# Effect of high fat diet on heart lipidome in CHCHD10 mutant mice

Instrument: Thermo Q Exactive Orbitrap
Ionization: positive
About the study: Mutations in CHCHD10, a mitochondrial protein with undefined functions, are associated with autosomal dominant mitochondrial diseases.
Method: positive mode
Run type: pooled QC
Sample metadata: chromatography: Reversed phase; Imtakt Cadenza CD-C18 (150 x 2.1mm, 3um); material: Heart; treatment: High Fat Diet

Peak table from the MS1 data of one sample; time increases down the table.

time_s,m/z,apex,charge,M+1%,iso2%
315,564.2475,2.4e6,1,27,10
315,1109.6498,1.5e6,1,62,-
315,1073.5551,1.3e6,-,-,-
315,675.4060,1.2e6,1,41,-
315,1107.5759,6.7e5,1,73,-
315,1113.5842,5.1e5,-,-,-
315,628.2900,4.7e5,-,-,-
316,596.3327,4.3e6,1,30,-
316,668.4926,1.8e6,1,43,-
317,570.2554,8.7e5,-,-,-
317,532.2792,4.4e5,-,-,-
318,516.3047,8.7e5,-,-,-
318,710.5030,6.1e5,-,-,-
318,567.2850,4.4e5,-,-,-
320,624.4655,1.7e6,1,38,-
320,1085.6498,1.6e6,1,75,-
320,363.2880,6.9e5,-,-,-
320,666.4760,6.4e5,-,-,-
320,277.2151,5.4e5,-,-,-
320,906.6679,5.2e5,-,-,-
321,1061.6504,7.4e6,1,63,-
321,560.2926,1.6e6,1,33,-
321,1077.6255,1.6e6,-,-,-
321,961.6824,1.4e6,-,-,-
321,651.4070,1.3e6,-,-,-
321,1013.6521,1.3e6,-,-,-
321,486.3783,1.1e6,-,-,-
321,386.3250,5.5e5,-,-,-
321,729.4039,5.2e5,-,-,-
323,1045.6216,3.8e6,1,62,21
323,1067.6030,2.1e6,1,58,-
323,512.3345,1.0e6,-,-,-
323,604.2898,7.7e5,-,-,-
324,1089.6828,3.7e6,1,65,-
324,1043.6047,1.9e6,1,77,-
324,502.3280,1.6e6,1,50,-
324,580.4394,1.2e6,1,57,-
324,399.2494,1.1e6,-,-,-
324,444.3687,8.6e5,-,-,-
326,610.3486,5.5e6,1,38,-
326,1021.6217,3.3e6,1,64,12
326,608.3098,1.4e6,1,24,50
326,366.3358,1.3e6,-,-,-
326,492.3666,6.5e5,-,-,-
326,1059.5764,6.1e5,-,-,-
327,524.2733,5.6e6,1,23,-
327,554.2864,4.6e6,1,36,-
327,361.2725,4.2e6,1,28,-
327,572.3333,2.8e6,1,33,-
327,540.2476,1.6e6,-,-,-
327,1003.5757,1.4e6,1,77,-
327,452.2752,1.1e6,-,-,-
327,622.4516,4.0e5,-,-,-
329,536.4150,6.7e5,-,-,-
329,578.4251,4.9e5,-,-,-
330,326.3770,1.0e6,-,-,-
330,806.5672,9.1e5,-,-,-
330,876.7979,5.5e5,-,-,-
330,834.5981,5.4e5,-,-,-
330,810.5983,5.3e5,-,-,-
330,850.7816,4.7e5,-,-,-
330,316.2473,4.4e5,-,-,-
330,874.7833,4.2e5,-,-,-
330,782.5676,4.2e5,-,-,-
331,300.2888,6.1e6,1,21,-
331,491.3726,5.6e5,-,-,-
331,639.3421,5.6e5,-,-,-
331,964.7120,4.7e5,-,-,-
333,303.2309,5.3e6,1,24,-
333,337.2726,4.6e6,1,24,-
333,500.2732,3.8e6,1,30,-
333,997.6219,3.0e6,1,56,-
333,1019.6043,1.8e6,1,48,-
333,516.2480,9.9e5,-,-,-
333,955.5746,8.8e5,-,-,-
333,573.3021,6.1e5,1,58,-
333,627.2975,4.9e5,-,-,-
333,593.2997,4.6e5,-,-,-
333,534.3968,4.0e5,-,-,-
334,528.3072,4.8e6,1,31,-
334,520.2982,4.1e6,1,27,-
334,520.3064,3.6e6,-,-,-
334,1061.6513,2.7e6,-,-,-
334,862.5539,1.1e6,-,-,-
334,548.3332,1.1e6,-,-,-
334,520.2748,7.2e5,-,-,-
334,598.3475,6.8e5,-,-,-
334,610.3082,5.7e5,-,-,-
334,979.5754,5.7e5,1,70,-
334,604.2898,5.6e5,-,-,-
334,675.4438,4.6e5,-,-,-
334,524.3488,4.5e5,-,-,-
336,586.3484,4.6e6,1,35,-
336,470.3839,2.9e6,1,23,-
336,550.2881,6.8e5,-,-,-
336,430.3519,5.8e5,-,-,-
336,313.2728,5.2e5,-,-,-
336,412.3407,5.1e5,-,-,-
336,343.2232,4.1e5,-,-,-
337,450.3564,2.7e6,1,32,-
